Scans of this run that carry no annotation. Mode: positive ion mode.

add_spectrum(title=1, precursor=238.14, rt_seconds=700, mz_values=[110.956, 139.027, 148.135, 149.016, 156.032, 168.140, 182.034, 193.165, 197.018, 200.060, 201.776, 214.993, 220.035, 221.116], intensity_values=[121, 151, 233, 148, 340, 455, 92, 324, 842, 145, 334, 133, 1000, 141])

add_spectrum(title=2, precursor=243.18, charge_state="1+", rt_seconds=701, mz_values=[167.012, 170.167, 170.919, 175.165, 183.207, 185.065, 190.892, 194.067, 197.229, 198.102, 201.875, 206.887, 210.849, 225.066], intensity_values=[28, 28, 49, 46, 72, 40, 24, 51, 189, 1000, 104, 92, 29, 335])

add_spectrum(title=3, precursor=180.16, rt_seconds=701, mz_values=[134.120, 135.017, 159.008, 161.987, 163.161, 167.860, 174.812], intensity_values=[34, 28, 1000, 100, 81, 470, 30])

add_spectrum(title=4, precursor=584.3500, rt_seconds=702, mz_values=[425.399, 484.265, 521.338, 522.980, 542.830, 545.420, 548.033, 548.960, 566.412, 567.224, 567.795, 574.733, 575.729], intensity_values=[37, 113, 27, 48, 45, 36, 60, 35, 100, 1000, 138, 43, 424])

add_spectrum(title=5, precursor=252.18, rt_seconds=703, mz_values=[164.063, 178.169, 191.987, 193.225, 196.130, 207.263, 210.911, 216.128, 224.085, 230.912, 233.743, 235.090, 236.226, 237.236], intensity_values=[62, 33, 41, 99, 135, 42, 400, 145, 59, 64, 158, 1000, 141, 30])

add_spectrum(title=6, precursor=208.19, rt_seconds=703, mz_values=[125.057, 126.144, 134.977, 148.967, 150.051, 165.992, 166.901, 171.982, 185.044, 190.028, 191.056, 195.767], intensity_values=[35, 42, 46, 166, 22, 32, 1000, 31, 99, 296, 78, 164])

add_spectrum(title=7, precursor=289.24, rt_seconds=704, mz_values=[106.911, 138.928, 144.891, 174.009, 175.112, 201.174, 206.967, 221.120, 229.126, 245.096, 247.813, 253.094, 271.107, 271.830], intensity_values=[170, 93, 162, 142, 201, 208, 125, 220, 188, 76, 1000, 294, 910, 83])

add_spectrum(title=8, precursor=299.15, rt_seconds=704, mz_values=[128.930, 135.043, 147.082, 164.979, 169.202, 183.831, 193.020, 196.998, 241.147, 252.940, 257.083, 263.077, 281.158, 282.071], intensity_values=[108, 263, 101, 1000, 48, 36, 64, 35, 59, 63, 88, 60, 322, 38])

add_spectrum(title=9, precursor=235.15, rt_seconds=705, mz_values=[101.051, 122.864, 129.076, 149.170, 163.134, 179.037, 189.029, 189.980, 193.915, 207.134, 211.939, 217.031, 217.929, 226.134], intensity_values=[344, 66, 32, 27, 43, 1000, 34, 28, 667, 115, 97, 229, 150, 32])

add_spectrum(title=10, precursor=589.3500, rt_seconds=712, mz_values=[265.176, 294.272, 308.916, 382.336, 403.204, 443.424, 448.118, 450.835, 537.704, 545.149, 546.401, 550.926, 570.963, 572.063], intensity_values=[261, 657, 279, 251, 333, 817, 150, 145, 203, 603, 204, 261, 1000, 175])

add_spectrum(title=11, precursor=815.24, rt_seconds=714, mz_values=[355.277, 717.898, 726.470, 746.253, 796.776], intensity_values=[80, 288, 1000, 124, 164])

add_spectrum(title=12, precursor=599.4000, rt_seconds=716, mz_values=[337.301, 355.285, 435.441, 453.520, 528.097, 555.959, 563.463, 581.250], intensity_values=[139, 178, 28, 54, 42, 29, 398, 1000])

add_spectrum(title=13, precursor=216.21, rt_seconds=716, mz_values=[145.990, 147.893, 171.097, 174.148, 181.195, 195.108, 197.845, 199.157, 204.083], intensity_values=[28, 41, 292, 32, 23, 157, 1000, 237, 72])

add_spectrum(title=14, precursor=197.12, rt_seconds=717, mz_values=[80.884, 107.086, 133.032, 134.998, 151.052, 155.906, 160.998, 168.922, 176.061, 177.082, 179.053, 180.212, 185.143], intensity_values=[25, 34, 26, 530, 27, 61, 179, 21, 39, 23, 1000, 25, 29])

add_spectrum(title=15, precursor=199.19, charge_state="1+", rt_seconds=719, mz_values=[68.938, 80.905, 82.997, 83.961, 97.062, 97.977, 108.065, 111.041, 112.049, 156.901, 157.907, 163.069, 181.067, 186.848], intensity_values=[48, 61, 56, 76, 92, 102, 58, 91, 76, 63, 1000, 45, 323, 49])

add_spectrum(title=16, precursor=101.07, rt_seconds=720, mz_values=[54.873, 58.905, 59.858, 83.078], intensity_values=[22, 326, 1000, 135])

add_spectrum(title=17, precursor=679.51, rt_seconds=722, mz_values=[322.102, 435.324, 453.333, 548.427, 566.484, 581.204, 624.487, 634.221, 661.394, 662.561], intensity_values=[108, 253, 37, 618, 60, 24, 22, 59, 1000, 25])

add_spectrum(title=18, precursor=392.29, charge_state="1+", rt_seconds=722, mz_values=[148.930, 149.910, 167.022, 167.914, 170.059, 261.004, 278.958, 280.026, 296.933, 350.879, 374.181], intensity_values=[1000, 448, 250, 121, 26, 34, 77, 200, 76, 23, 91])

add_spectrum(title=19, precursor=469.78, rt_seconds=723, mz_values=[232.107, 306.313, 350.212, 405.943, 406.857, 410.181, 451.120, 452.374, 460.189, 461.239, 461.908], intensity_values=[40, 40, 41, 29, 21, 29, 118, 83, 315, 1000, 65])

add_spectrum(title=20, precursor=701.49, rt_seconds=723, mz_values=[330.303, 373.068, 439.342, 473.113, 527.281, 570.215, 572.667, 587.397, 588.129, 588.702, 597.780, 625.555, 682.984, 683.769], intensity_values=[243, 206, 154, 323, 162, 371, 152, 235, 272, 172, 447, 221, 465, 1000])

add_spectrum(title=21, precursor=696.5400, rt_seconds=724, mz_values=[345.275, 399.047, 449.371, 467.180, 500.583, 565.366, 568.683, 604.251, 639.083, 653.023, 667.550, 677.734, 678.358, 679.402], intensity_values=[82, 127, 171, 195, 39, 348, 584, 234, 27, 558, 219, 150, 199, 1000])

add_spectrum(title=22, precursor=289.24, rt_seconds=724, mz_values=[108.946, 229.258, 230.895, 232.122, 233.116, 235.143, 242.761, 247.025, 247.824, 254.223, 261.993, 271.171, 272.271, 279.950], intensity_values=[76, 60, 250, 195, 65, 101, 280, 146, 483, 99, 195, 1000, 196, 162])

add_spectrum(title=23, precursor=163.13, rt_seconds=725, mz_values=[72.906, 82.983, 88.861, 90.903, 101.135, 104.932, 106.918, 117.026, 120.972, 121.862, 135.040, 139.930, 141.877, 144.959], intensity_values=[41, 42, 340, 137, 92, 30, 1000, 25, 246, 433, 142, 69, 65, 139])

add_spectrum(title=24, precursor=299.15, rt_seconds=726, mz_values=[107.086, 110.866, 118.884, 129.019, 134.993, 147.128, 164.962, 173.030, 205.141, 253.101, 255.090, 257.971, 280.339, 281.169], intensity_values=[22, 25, 33, 39, 341, 72, 1000, 42, 25, 32, 41, 28, 33, 140])

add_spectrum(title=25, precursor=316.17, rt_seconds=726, mz_values=[185.028, 220.001, 234.047, 242.257, 253.245, 256.246, 260.142, 262.307, 270.162, 275.097, 281.037, 284.320, 298.127, 298.922], intensity_values=[314, 189, 207, 368, 351, 300, 430, 231, 441, 226, 427, 341, 470, 1000])

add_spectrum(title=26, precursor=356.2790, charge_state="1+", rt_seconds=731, mz_values=[123.030, 139.010, 154.108, 185.116, 202.881, 275.039, 321.048, 338.124, 339.077], intensity_values=[1000, 25, 253, 259, 43, 32, 26, 33, 36])

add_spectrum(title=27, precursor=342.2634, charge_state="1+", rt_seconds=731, mz_values=[123.074, 140.025, 185.137, 297.316, 307.210, 324.136], intensity_values=[416, 1000, 150, 20, 23, 69])

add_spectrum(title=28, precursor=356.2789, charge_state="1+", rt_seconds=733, mz_values=[123.049, 124.135, 154.160, 185.093, 186.221, 301.016, 325.137, 339.204, 340.324, 348.662], intensity_values=[1000, 129, 198, 190, 35, 26, 23, 40, 22, 27])

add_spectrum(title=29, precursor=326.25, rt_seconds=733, mz_values=[117.982, 203.823, 212.069, 248.236, 251.035, 262.718, 269.087, 270.110, 281.127, 285.110, 290.936, 294.090, 308.092, 309.201], intensity_values=[37, 40, 35, 38, 33, 54, 204, 405, 95, 82, 94, 48, 318, 1000])

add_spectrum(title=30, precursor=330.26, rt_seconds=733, mz_values=[135.057, 246.289, 259.073, 264.145, 276.220, 277.123, 282.033, 294.223, 312.194], intensity_values=[22, 20, 23, 346, 570, 31, 123, 1000, 820])

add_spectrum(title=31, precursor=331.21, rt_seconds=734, mz_values=[217.005, 247.172, 264.160, 265.191, 273.195, 276.176, 277.203, 282.264, 283.073, 285.112, 294.165, 295.238, 312.118, 313.176], intensity_values=[28, 74, 93, 351, 44, 70, 616, 35, 104, 85, 378, 1000, 246, 982])

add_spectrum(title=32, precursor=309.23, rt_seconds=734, mz_values=[114.907, 116.925, 175.084, 193.170, 231.089, 233.023, 251.239, 263.032, 267.889, 272.727, 277.279, 282.061, 290.311, 291.034], intensity_values=[86, 1000, 998, 420, 59, 440, 537, 58, 84, 76, 52, 51, 209, 342])

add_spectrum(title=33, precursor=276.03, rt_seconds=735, mz_values=[115.955, 134.101, 193.182, 203.082, 215.241, 216.164, 217.185, 230.028, 234.103, 234.946, 247.198, 248.084, 256.890, 259.051], intensity_values=[53, 68, 47, 33, 156, 107, 65, 103, 111, 1000, 103, 36, 53, 147])

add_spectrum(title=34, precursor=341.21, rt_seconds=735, mz_values=[133.043, 161.139, 195.133, 203.087, 207.017, 213.150, 221.101, 238.965, 257.086, 267.121, 285.184, 295.283, 313.251, 323.145], intensity_values=[310, 625, 198, 281, 216, 295, 616, 222, 268, 261, 262, 372, 1000, 423])

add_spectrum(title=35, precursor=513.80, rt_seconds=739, mz_values=[210.122, 232.030, 253.072, 276.100, 298.029, 320.099, 363.855, 461.527, 483.208, 491.314, 495.339, 496.145, 505.071, 505.789], intensity_values=[48, 57, 29, 31, 43, 56, 26, 56, 86, 66, 37, 41, 1000, 98])

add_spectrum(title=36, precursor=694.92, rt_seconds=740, mz_values=[505.379, 544.857, 589.442, 632.829, 642.038, 648.888, 655.406, 664.319, 668.487, 676.622, 677.269, 677.802, 678.494, 685.838], intensity_values=[38, 54, 32, 73, 82, 30, 49, 44, 43, 37, 1000, 374, 78, 152])

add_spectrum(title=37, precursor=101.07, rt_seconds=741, mz_values=[58.853, 59.906, 83.015], intensity_values=[243, 1000, 103])

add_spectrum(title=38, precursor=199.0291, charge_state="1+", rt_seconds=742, mz_values=[68.884, 80.918, 82.922, 92.971, 94.960, 96.956, 99.993, 107.005, 111.002, 114.025, 120.940, 128.154, 157.949, 181.067], intensity_values=[453, 468, 861, 476, 474, 1000, 364, 493, 381, 284, 506, 213, 984, 397])

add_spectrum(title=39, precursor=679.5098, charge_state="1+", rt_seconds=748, mz_values=[209.132, 226.247, 336.144, 417.239, 435.402, 453.465, 471.325, 562.256, 643.400, 661.458, 662.362], intensity_values=[34, 21, 72, 29, 119, 33, 21, 50, 69, 1000, 20])

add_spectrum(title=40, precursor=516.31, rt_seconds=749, mz_values=[177.153, 199.195, 199.816, 221.022, 243.029, 265.015, 308.956, 353.050, 354.991, 375.073, 450.088, 472.146, 494.092, 498.553], intensity_values=[384, 460, 70, 1000, 365, 479, 223, 184, 124, 174, 158, 399, 279, 89])

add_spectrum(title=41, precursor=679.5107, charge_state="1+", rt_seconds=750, mz_values=[209.161, 226.130, 326.371, 336.159, 337.179, 435.259, 436.297, 452.385, 453.463, 562.354, 569.448, 643.498, 661.409, 662.442], intensity_values=[52, 30, 29, 64, 28, 147, 64, 46, 48, 26, 29, 27, 1000, 498])

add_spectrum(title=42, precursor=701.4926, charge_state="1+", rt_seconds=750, mz_values=[457.300, 591.511, 657.670, 683.457, 701.491], intensity_values=[11, 11, 15, 111, 1000])

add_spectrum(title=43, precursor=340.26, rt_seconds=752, mz_values=[209.107, 210.094, 211.088, 227.131, 228.113, 267.864, 276.844, 322.298, 326.257, 331.238, 331.788], intensity_values=[47, 402, 34, 221, 83, 42, 1000, 23, 20, 697, 167])

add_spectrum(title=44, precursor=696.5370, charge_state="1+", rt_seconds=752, mz_values=[375.041, 499.861, 555.448, 568.992, 583.000, 626.123, 637.685, 658.908, 668.954, 679.520, 680.526, 688.079], intensity_values=[218, 136, 152, 206, 53, 886, 486, 334, 283, 198, 1000, 464])

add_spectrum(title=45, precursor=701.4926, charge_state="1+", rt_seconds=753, mz_values=[476.733, 477.295, 523.270, 573.153, 593.345, 603.385, 658.529, 659.618, 683.494, 684.747, 685.487, 686.730, 694.060, 695.093], intensity_values=[27, 49, 47, 82, 58, 67, 38, 70, 48, 94, 1000, 41, 35, 50])

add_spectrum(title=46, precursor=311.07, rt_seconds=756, mz_values=[186.234, 198.027, 224.127, 240.257, 241.189, 242.153, 243.232, 248.193, 261.142, 262.088, 263.157, 275.108, 292.179, 293.358], intensity_values=[69, 31, 77, 265, 44, 380, 56, 48, 78, 1000, 171, 61, 101, 282])

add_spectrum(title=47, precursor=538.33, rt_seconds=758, mz_values=[177.044, 199.024, 220.999, 239.064, 243.021, 264.979, 286.949, 309.183, 353.037, 397.206, 441.168, 494.336, 516.129, 519.504], intensity_values=[464, 762, 1000, 97, 690, 930, 229, 206, 305, 99, 169, 217, 485, 122])

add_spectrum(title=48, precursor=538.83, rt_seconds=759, mz_values=[177.114, 199.188, 221.023, 239.079, 243.026, 264.901, 283.187, 287.076, 309.023, 353.089, 397.174, 494.251, 516.337, 530.009], intensity_values=[448, 299, 955, 96, 1000, 526, 108, 135, 223, 194, 170, 349, 404, 211])

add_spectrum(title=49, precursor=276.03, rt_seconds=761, mz_values=[190.102, 215.091, 216.150, 230.212, 231.050, 232.182, 234.866, 243.905, 252.306, 252.871, 254.982, 257.110, 258.199, 259.046], intensity_values=[34, 72, 130, 58, 42, 78, 1000, 53, 76, 56, 50, 122, 167, 164])

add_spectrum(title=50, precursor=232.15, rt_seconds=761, mz_values=[88.990, 106.873, 170.002, 174.086, 191.082, 210.960, 214.109, 223.072], intensity_values=[130, 1000, 364, 51, 23, 23, 32, 22])

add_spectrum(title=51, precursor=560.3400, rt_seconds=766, mz_values=[176.989, 198.996, 220.990, 242.979, 265.219, 353.108, 397.683, 441.050, 463.125, 494.210, 516.280, 538.070, 541.978, 543.058], intensity_values=[358, 355, 1000, 393, 302, 177, 136, 133, 119, 223, 127, 270, 174, 198])

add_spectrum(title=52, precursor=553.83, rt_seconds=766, mz_values=[235.191, 243.039, 265.171, 353.034, 368.650, 449.738, 485.154, 492.752, 494.098, 509.474, 532.178, 535.108, 541.701, 545.201], intensity_values=[380, 389, 302, 442, 302, 681, 552, 417, 495, 630, 621, 1000, 506, 979])

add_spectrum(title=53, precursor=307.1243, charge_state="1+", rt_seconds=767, mz_values=[182.993, 184.036, 184.967, 186.031, 197.107, 200.990, 215.998, 262.077, 263.126, 275.135, 277.086, 278.132, 289.028, 289.993], intensity_values=[303, 27, 1000, 88, 71, 35, 23, 134, 103, 95, 856, 108, 129, 36])

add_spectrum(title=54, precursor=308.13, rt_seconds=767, mz_values=[90.922, 138.952, 182.992, 183.988, 184.998, 185.991, 196.996, 262.071, 263.035, 264.202, 275.110, 277.093, 278.113, 279.098], intensity_values=[38, 54, 344, 110, 1000, 323, 96, 138, 208, 36, 140, 897, 432, 38])

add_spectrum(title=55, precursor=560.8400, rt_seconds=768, mz_values=[177.037, 199.166, 221.124, 243.017, 265.110, 309.148, 371.167, 374.860, 441.078, 463.215, 506.888, 516.188, 538.417, 543.214], intensity_values=[358, 398, 1000, 765, 362, 183, 108, 120, 177, 107, 108, 169, 326, 123])

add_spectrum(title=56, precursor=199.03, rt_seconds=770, mz_values=[68.918, 80.921, 82.932, 85.893, 92.891, 94.885, 96.948, 106.949, 111.012, 113.950, 121.002, 128.165, 157.880, 181.094], intensity_values=[322, 463, 789, 207, 331, 320, 676, 433, 353, 208, 509, 255, 1000, 270])

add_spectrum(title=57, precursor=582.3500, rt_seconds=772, mz_values=[177.041, 199.037, 221.108, 243.064, 265.115, 371.254, 462.063, 485.193, 538.016, 560.355, 561.196, 564.522, 573.356, 574.495], intensity_values=[261, 1000, 579, 637, 465, 318, 180, 212, 607, 531, 159, 540, 297, 295])

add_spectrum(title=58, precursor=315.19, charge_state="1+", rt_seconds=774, mz_values=[135.010, 159.097, 173.040, 181.071, 195.195, 213.061, 227.152, 231.123, 237.084, 241.065, 255.206, 259.070, 287.170, 297.116], intensity_values=[440, 506, 269, 226, 302, 264, 253, 280, 327, 467, 768, 1000, 757, 944])

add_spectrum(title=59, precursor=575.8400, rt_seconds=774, mz_values=[221.067, 235.166, 251.993, 270.125, 282.118, 323.106, 410.762, 439.679, 514.448, 524.747, 531.668, 543.161, 558.219, 567.227], intensity_values=[1000, 325, 222, 315, 247, 317, 279, 262, 262, 252, 447, 446, 489, 715])

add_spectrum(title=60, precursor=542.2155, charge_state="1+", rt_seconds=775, mz_values=[377.131, 395.060, 413.001, 524.100, 530.850, 532.599], intensity_values=[220, 108, 81, 1000, 65, 58])

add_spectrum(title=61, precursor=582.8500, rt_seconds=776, mz_values=[177.037, 199.189, 220.975, 243.075, 265.087, 283.318, 308.982, 353.166, 418.972, 463.206, 529.268, 538.280, 560.063, 564.875], intensity_values=[336, 249, 1000, 657, 330, 113, 258, 268, 116, 309, 221, 305, 185, 113])

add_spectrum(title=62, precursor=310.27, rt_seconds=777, mz_values=[99.915, 138.064, 154.192, 156.143, 172.051, 174.155, 186.021, 224.182, 240.152, 242.116, 282.233, 292.174, 292.866], intensity_values=[40, 25, 60, 44, 38, 61, 164, 191, 1000, 947, 24, 72, 67])

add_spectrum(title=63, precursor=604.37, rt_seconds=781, mz_values=[177.016, 199.170, 221.029, 242.995, 265.095, 277.720, 309.170, 353.157, 529.625, 560.012, 561.228, 576.035, 582.430, 587.349], intensity_values=[565, 586, 1000, 606, 679, 257, 313, 457, 232, 473, 229, 221, 315, 265])

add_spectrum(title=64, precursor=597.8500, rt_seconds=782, mz_values=[215.156, 221.114, 229.749, 259.278, 358.236, 497.171, 509.591, 553.847, 568.824, 570.955, 575.275, 575.815, 579.252, 588.777], intensity_values=[439, 416, 448, 468, 516, 438, 658, 647, 407, 647, 658, 707, 1000, 476])

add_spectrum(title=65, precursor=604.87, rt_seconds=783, mz_values=[177.013, 198.014, 211.911, 221.038, 242.965, 264.910, 327.308, 353.071, 397.308, 441.073, 459.389, 529.305, 560.753, 582.382], intensity_values=[126, 225, 125, 1000, 321, 279, 120, 188, 189, 246, 251, 121, 180, 246])

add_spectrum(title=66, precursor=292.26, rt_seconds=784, mz_values=[99.943, 138.000, 154.031, 156.039, 168.014, 222.101, 224.112, 250.996, 274.211], intensity_values=[80, 117, 106, 126, 117, 369, 1000, 44, 21])

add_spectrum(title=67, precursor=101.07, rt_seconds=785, mz_values=[58.834, 59.827, 80.692, 83.031], intensity_values=[948, 1000, 20, 194])

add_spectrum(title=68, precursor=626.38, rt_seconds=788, mz_values=[199.106, 220.931, 239.194, 243.173, 265.260, 309.055, 418.166, 459.973, 529.116, 560.263, 572.852, 582.190, 591.329, 604.241], intensity_values=[435, 1000, 313, 191, 644, 251, 135, 177, 191, 286, 184, 274, 208, 272])

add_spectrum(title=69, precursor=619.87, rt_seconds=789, mz_values=[177.160, 221.096, 266.985, 421.160, 506.006, 509.931, 514.703, 536.468, 566.383, 575.973, 590.486, 597.834, 601.204, 602.118], intensity_values=[271, 835, 225, 262, 237, 354, 354, 217, 406, 272, 293, 1000, 331, 235])

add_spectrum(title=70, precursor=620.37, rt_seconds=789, mz_values=[221.058, 230.027, 235.050, 250.724, 265.060, 279.029, 367.317, 390.794, 418.741, 544.564, 560.856, 568.785, 602.355, 603.243], intensity_values=[1000, 544, 484, 268, 367, 363, 421, 632, 329, 304, 486, 646, 443, 399])

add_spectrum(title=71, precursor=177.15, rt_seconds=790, mz_values=[86.872, 95.032, 100.981, 102.962, 120.956, 130.929, 135.107, 136.022, 148.940, 158.981, 168.121], intensity_values=[91, 24, 186, 52, 118, 59, 63, 86, 785, 1000, 44])

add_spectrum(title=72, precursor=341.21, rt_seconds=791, mz_values=[132.976, 157.107, 161.024, 179.012, 203.160, 207.040, 211.155, 221.047, 257.073, 267.085, 285.233, 295.133, 313.148, 323.117], intensity_values=[226, 178, 656, 276, 296, 222, 205, 576, 345, 352, 326, 438, 1000, 461])

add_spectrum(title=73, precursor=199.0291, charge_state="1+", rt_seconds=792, mz_values=[67.015, 71.948, 80.911, 82.925, 92.876, 95.014, 96.990, 100.013, 106.940, 110.945, 120.957, 128.082, 157.934, 181.024], intensity_values=[146, 136, 280, 564, 289, 246, 476, 215, 325, 236, 280, 171, 1000, 141])

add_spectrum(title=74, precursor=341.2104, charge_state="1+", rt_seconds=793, mz_values=[133.026, 161.054, 162.041, 204.141, 221.116, 222.125, 258.113, 268.144, 285.210, 286.213, 296.170, 313.254, 314.184, 324.178], intensity_values=[305, 736, 512, 329, 381, 515, 484, 270, 242, 273, 586, 548, 1000, 854])

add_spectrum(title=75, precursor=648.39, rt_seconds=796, mz_values=[221.163, 265.066, 311.078, 353.263, 463.163, 485.096, 558.772, 573.153, 586.210, 604.322, 626.181, 630.389, 635.070, 636.281], intensity_values=[473, 1000, 215, 358, 351, 338, 418, 218, 355, 221, 602, 665, 387, 400])

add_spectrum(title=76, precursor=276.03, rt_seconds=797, mz_values=[178.122, 194.029, 195.808, 215.199, 215.941, 230.195, 231.049, 232.211, 235.043, 245.116, 245.887, 252.882, 256.973, 267.119], intensity_values=[44, 76, 45, 274, 91, 61, 47, 81, 1000, 42, 81, 273, 121, 39])

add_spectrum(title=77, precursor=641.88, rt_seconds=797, mz_values=[199.142, 220.761, 338.673, 349.200, 367.148, 388.131, 496.347, 501.993, 513.206, 560.298, 580.948, 582.815, 598.329, 623.178], intensity_values=[366, 848, 1000, 338, 673, 699, 547, 362, 735, 437, 389, 470, 601, 641])

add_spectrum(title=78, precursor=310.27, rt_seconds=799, mz_values=[100.014, 138.181, 154.201, 156.108, 172.082, 173.988, 186.130, 222.081, 224.096, 240.096, 242.183, 264.952, 268.964, 292.041], intensity_values=[36, 27, 53, 34, 63, 34, 122, 32, 190, 842, 1000, 23, 42, 151])

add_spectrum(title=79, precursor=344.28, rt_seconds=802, mz_values=[239.183, 246.155, 258.273, 259.235, 264.178, 266.979, 276.199, 277.267, 294.145, 296.188, 308.302, 309.158, 312.179, 326.201], intensity_values=[36, 21, 30, 36, 66, 21, 262, 40, 806, 68, 248, 31, 481, 1000])

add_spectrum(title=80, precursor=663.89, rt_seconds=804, mz_values=[353.100, 368.399, 434.938, 441.322, 483.097, 509.143, 557.576, 575.157, 585.283, 627.960, 645.067, 645.826, 646.368, 650.210], intensity_values=[185, 515, 232, 202, 226, 256, 299, 238, 183, 315, 289, 1000, 297, 226])

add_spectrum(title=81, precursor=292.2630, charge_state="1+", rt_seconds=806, mz_values=[88.043, 99.944, 138.038, 154.030, 155.970, 168.093, 222.131, 224.135, 250.724, 274.031], intensity_values=[23, 70, 92, 71, 128, 121, 288, 1000, 29, 27])

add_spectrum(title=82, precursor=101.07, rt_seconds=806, mz_values=[58.867, 59.857, 83.002], intensity_values=[485, 1000, 113])

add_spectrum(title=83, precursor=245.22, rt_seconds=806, mz_values=[120.958, 145.016, 150.908, 175.165, 187.029, 188.150, 189.154, 200.075, 217.046, 223.086, 227.116], intensity_values=[52, 39, 23, 37, 202, 25, 75, 1000, 165, 40, 129])

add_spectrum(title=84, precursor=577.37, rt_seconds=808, mz_values=[199.143, 281.272, 309.200, 405.265, 408.069, 427.865, 461.073, 490.406, 503.598, 524.902, 558.824, 559.785, 560.292, 568.650], intensity_values=[152, 194, 192, 182, 189, 193, 257, 246, 167, 266, 156, 686, 790, 1000])

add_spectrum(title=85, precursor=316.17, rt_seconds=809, mz_values=[136.995, 160.090, 174.169, 185.153, 216.162, 239.086, 242.129, 269.891, 274.981, 281.151, 298.079, 299.002, 301.304, 306.711], intensity_values=[82, 59, 58, 51, 40, 403, 207, 74, 61, 46, 340, 1000, 79, 68])

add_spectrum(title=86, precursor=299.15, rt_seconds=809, mz_values=[200.231, 215.239, 231.239, 238.973, 245.218, 255.069, 256.887, 258.112, 263.127, 280.208, 281.251, 282.210], intensity_values=[36, 30, 22, 1000, 30, 34, 56, 101, 61, 42, 222, 22])

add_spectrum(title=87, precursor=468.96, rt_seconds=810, mz_values=[285.236, 295.983, 300.231, 315.157, 335.171, 337.378, 379.327, 423.220, 428.368, 448.043, 450.928, 452.250, 458.209, 460.150], intensity_values=[662, 500, 643, 322, 306, 358, 568, 774, 390, 670, 360, 310, 733, 1000])

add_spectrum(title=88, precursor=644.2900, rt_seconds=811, mz_values=[265.242, 383.805, 396.988, 427.501, 432.224, 449.811, 585.256, 591.149, 605.149, 613.184, 625.121, 626.231, 634.733, 635.284], intensity_values=[123, 158, 284, 130, 153, 194, 130, 304, 209, 118, 127, 513, 1000, 429])

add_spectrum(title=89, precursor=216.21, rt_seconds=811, mz_values=[111.118, 134.030, 142.062, 147.922, 159.880, 171.046, 172.922, 174.003, 175.001, 184.082, 195.141, 197.955, 199.181, 203.987], intensity_values=[95, 65, 84, 50, 32, 352, 158, 129, 745, 118, 78, 1000, 440, 146])

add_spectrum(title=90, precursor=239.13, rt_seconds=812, mz_values=[106.961, 120.948, 135.092, 136.962, 153.067, 160.955, 174.881, 179.047, 180.904, 193.169, 196.962, 203.066, 211.154, 221.001], intensity_values=[82, 65, 53, 119, 91, 74, 49, 238, 69, 123, 379, 187, 172, 1000])

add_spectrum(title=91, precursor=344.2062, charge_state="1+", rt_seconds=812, mz_values=[198.120, 222.238, 239.090, 240.042, 260.097, 266.896, 274.826, 281.352, 294.267, 298.990, 299.897, 326.064, 327.028, 328.244], intensity_values=[32, 39, 343, 1000, 31, 50, 46, 29, 42, 153, 325, 47, 247, 46])

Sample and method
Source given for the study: sea water
Instrument: TSQ Vantage (Thermo Scientific)
Method: reverse phase LC, TSQ Vantage SRM, ESI
Material: surface seawater
Setting: coastal bay, surface water
Project: MetaboLights MTBLS293 - GNPS Metabolites from surface seawater collected in Narragansett Bay
Tags: sea water
Repository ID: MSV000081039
